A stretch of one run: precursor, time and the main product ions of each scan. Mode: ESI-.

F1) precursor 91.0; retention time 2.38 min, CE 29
m/z (Th)	Abund
59.9	1
71.9	1
72.9	1
76.9	1
90.7	1000

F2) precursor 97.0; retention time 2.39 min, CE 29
m/z (Th)	Abund
52.7	36
96.7	1000

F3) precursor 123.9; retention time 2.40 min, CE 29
m/z (Th)	Abund
61.7	1000
78.8	30
79.7	689
90.8	24
91.8	121
92.8	26
103.9	79
104.9	148
105.7	33
120.9	30
123.9	401

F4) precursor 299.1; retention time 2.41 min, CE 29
m/z (Th)	Abund
86.9	35
88.8	385
100.9	176
112.8	490
118.9	561
124.8	78
130.3	35
130.9	200
142.9	638
148.8	83
160.9	422
178.8	1000

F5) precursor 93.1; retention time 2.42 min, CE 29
m/z (Th)	Abund
62.1	1
92.8	1000

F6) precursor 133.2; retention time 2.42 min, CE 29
m/z (Th)	Abund
114.7	37
133.0	1000

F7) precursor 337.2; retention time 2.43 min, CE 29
m/z (Th)	Abund
163.0	83
172.9	86
191.0	1000
192.0	71

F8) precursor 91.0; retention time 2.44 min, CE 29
m/z (Th)	Abund
76.9	1
90.8	1000

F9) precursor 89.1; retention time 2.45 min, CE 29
m/z (Th)	Abund
77.1	1000

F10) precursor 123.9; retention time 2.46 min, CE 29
m/z (Th)	Abund
61.7	1000
78.0	25
79.6	847
80.4	29
82.9	26
91.7	80
92.7	29
97.0	24
103.9	72
104.9	217
123.8	361

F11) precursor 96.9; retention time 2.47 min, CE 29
m/z (Th)	Abund
52.7	30
96.7	1000

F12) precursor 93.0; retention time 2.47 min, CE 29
m/z (Th)	Abund
72.9	2
73.9	3
92.7	1000

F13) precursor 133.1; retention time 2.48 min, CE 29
m/z (Th)	Abund
88.7	13
114.9	36
132.9	1000

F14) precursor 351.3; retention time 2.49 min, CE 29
m/z (Th)	Abund
112.8	102
174.9	39
230.9	70
248.9	1000
249.9	81
267.2	37
290.9	24
333.1	253
334.1	31

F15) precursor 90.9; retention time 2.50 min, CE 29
m/z (Th)	Abund
60.0	1
89.0	5
90.7	1000

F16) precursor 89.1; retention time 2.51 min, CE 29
m/z (Th)	Abund
75.9	1
88.8	1000

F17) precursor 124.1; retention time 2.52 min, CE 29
m/z (Th)	Abund
59.7	35
61.2	84
61.8	1000
79.0	245
79.8	622
91.8	75
92.9	39
96.8	24
103.7	106
104.8	219
105.9	28
123.9	585

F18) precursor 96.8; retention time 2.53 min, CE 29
m/z (Th)	Abund
52.8	33
96.8	1000

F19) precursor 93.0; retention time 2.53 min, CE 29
m/z (Th)	Abund
60.0	1
92.8	1000

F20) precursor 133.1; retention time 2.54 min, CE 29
m/z (Th)	Abund
88.8	14
114.7	46
132.9	1000

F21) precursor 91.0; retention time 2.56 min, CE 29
m/z (Th)	Abund
90.1	142
90.8	1000

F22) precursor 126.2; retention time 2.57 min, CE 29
m/z (Th)	Abund
125.1	163
126.0	1000

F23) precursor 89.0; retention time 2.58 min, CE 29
m/z (Th)	Abund
87.9	82
88.8	1000

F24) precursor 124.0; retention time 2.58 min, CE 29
m/z (Th)	Abund
59.9	25
61.8	880
78.8	62
79.6	575
90.8	28
91.7	33
92.8	49
103.8	79
104.9	172
105.8	34
123.9	1000

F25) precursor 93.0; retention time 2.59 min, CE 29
m/z (Th)	Abund
60.9	4
61.9	1
73.9	2
92.7	1000

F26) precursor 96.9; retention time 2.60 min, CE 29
m/z (Th)	Abund
52.7	45
96.9	1000

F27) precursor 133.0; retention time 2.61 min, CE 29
m/z (Th)	Abund
114.1	7
114.7	41
132.9	1000

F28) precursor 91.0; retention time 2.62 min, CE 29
m/z (Th)	Abund
88.9	3
90.9	1000

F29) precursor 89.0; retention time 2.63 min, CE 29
m/z (Th)	Abund
88.1	174
88.8	1000

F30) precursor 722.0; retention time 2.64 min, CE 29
m/z (Th)	Abund
253.7	331
269.0	260
368.4	275
454.6	522
479.4	472
525.0	433
558.2	260
619.2	787
672.0	677
679.3	1000
681.6	562
688.5	303
689.6	917
691.1	499
700.0	346
704.0	364
704.6	260
722.1	315

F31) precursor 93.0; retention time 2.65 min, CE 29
m/z (Th)	Abund
72.9	3
74.0	3
92.8	1000

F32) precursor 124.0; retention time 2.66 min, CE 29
m/z (Th)	Abund
59.9	57
61.7	1000
79.0	270
79.8	597
91.6	40
92.8	50
103.8	35
104.9	247
105.8	54
123.9	295

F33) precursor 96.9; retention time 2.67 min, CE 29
m/z (Th)	Abund
52.6	31
96.8	1000

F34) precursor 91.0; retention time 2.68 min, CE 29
m/z (Th)	Abund
72.9	1
90.8	1000

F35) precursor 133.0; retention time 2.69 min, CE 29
m/z (Th)	Abund
87.0	5
87.9	7
114.9	56
132.9	1000

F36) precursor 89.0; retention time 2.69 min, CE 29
m/z (Th)	Abund
71.0	3
75.9	1
88.7	1000

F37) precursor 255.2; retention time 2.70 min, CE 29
m/z (Th)	Abund
163.7	56
192.3	187
193.4	119
194.8	111
204.1	103
208.1	54
210.1	801
211.0	393
212.0	245
225.0	97
225.9	252
234.1	139
237.1	808
238.0	723
239.0	92
240.9	407
241.9	58
255.2	1000

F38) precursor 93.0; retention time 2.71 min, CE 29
m/z (Th)	Abund
73.0	2
92.8	1000

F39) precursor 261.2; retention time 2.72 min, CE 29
m/z (Th)	Abund
125.0	358
126.0	24
168.9	95
187.0	1000
188.1	62

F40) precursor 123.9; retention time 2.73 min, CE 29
m/z (Th)	Abund
59.7	51
61.7	1000
79.7	752
91.8	60
92.9	72
103.8	86
104.9	188
105.8	30
123.9	476

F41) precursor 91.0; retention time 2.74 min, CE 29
m/z (Th)	Abund
90.3	541
90.9	1000

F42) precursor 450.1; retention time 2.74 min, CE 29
m/z (Th)	Abund
158.9	26
272.0	30
330.1	37
332.1	665
333.2	101
342.1	29
360.1	195
361.2	35
372.2	65
432.1	1000
433.1	211

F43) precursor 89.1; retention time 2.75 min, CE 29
m/z (Th)	Abund
76.9	1
88.7	1000

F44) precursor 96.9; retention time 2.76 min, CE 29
m/z (Th)	Abund
52.7	30
96.7	1000

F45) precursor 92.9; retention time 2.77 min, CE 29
m/z (Th)	Abund
72.0	1
72.9	3
92.9	1000

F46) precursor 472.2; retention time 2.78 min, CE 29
m/z (Th)	Abund
228.2	26
326.1	102
454.1	1000
455.2	51

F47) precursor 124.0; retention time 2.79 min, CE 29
m/z (Th)	Abund
59.8	51
61.8	1000
79.1	165
79.7	791
91.9	87
92.9	34
96.8	33
103.8	127
104.9	283
105.9	75
107.8	57
123.8	551

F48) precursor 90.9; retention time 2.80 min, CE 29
m/z (Th)	Abund
58.9	1
72.9	2
89.0	5
90.7	1000

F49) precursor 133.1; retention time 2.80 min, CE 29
m/z (Th)	Abund
87.9	6
88.9	10
114.9	48
132.9	1000

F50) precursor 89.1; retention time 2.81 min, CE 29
m/z (Th)	Abund
74.8	10
88.7	1000

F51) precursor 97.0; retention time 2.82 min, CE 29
m/z (Th)	Abund
52.7	26
96.7	1000

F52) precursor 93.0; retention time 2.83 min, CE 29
m/z (Th)	Abund
60.9	3
72.9	2
74.0	3
92.7	1000

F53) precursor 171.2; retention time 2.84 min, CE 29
m/z (Th)	Abund
72.9	8
124.1	10
125.0	18
126.2	11
126.9	94
128.0	12
138.9	7
140.8	13
152.8	186
153.9	166
156.0	6
156.9	5
170.9	1000

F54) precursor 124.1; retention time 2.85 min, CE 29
m/z (Th)	Abund
59.7	28
61.8	1000
78.3	60
79.2	229
79.9	461
90.9	43
91.9	55
93.1	31
103.8	117
104.9	243
105.9	22
123.8	476

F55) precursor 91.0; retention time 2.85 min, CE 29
m/z (Th)	Abund
71.0	2
73.0	1
89.1	6
90.7	1000

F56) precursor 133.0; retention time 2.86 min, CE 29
m/z (Th)	Abund
86.9	5
89.0	10
100.9	11
114.9	58
132.9	1000

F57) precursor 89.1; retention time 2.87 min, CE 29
m/z (Th)	Abund
88.7	1000

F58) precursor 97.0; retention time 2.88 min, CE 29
m/z (Th)	Abund
52.7	32
96.7	1000

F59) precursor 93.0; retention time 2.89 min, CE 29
m/z (Th)	Abund
89.9	1
92.8	1000

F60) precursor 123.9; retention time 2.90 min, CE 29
m/z (Th)	Abund
61.7	1000
79.1	176
79.8	672
90.9	75
91.7	92
92.8	46
96.9	24
103.8	75
104.8	341
123.9	447

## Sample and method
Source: Nicotiana tabacum
Sample: strain: White Burley; material: leaf; method: LC-MS negative ion mode, Thermo LTQ
Study: M-CMV infected Nicotiana tabacum
Repository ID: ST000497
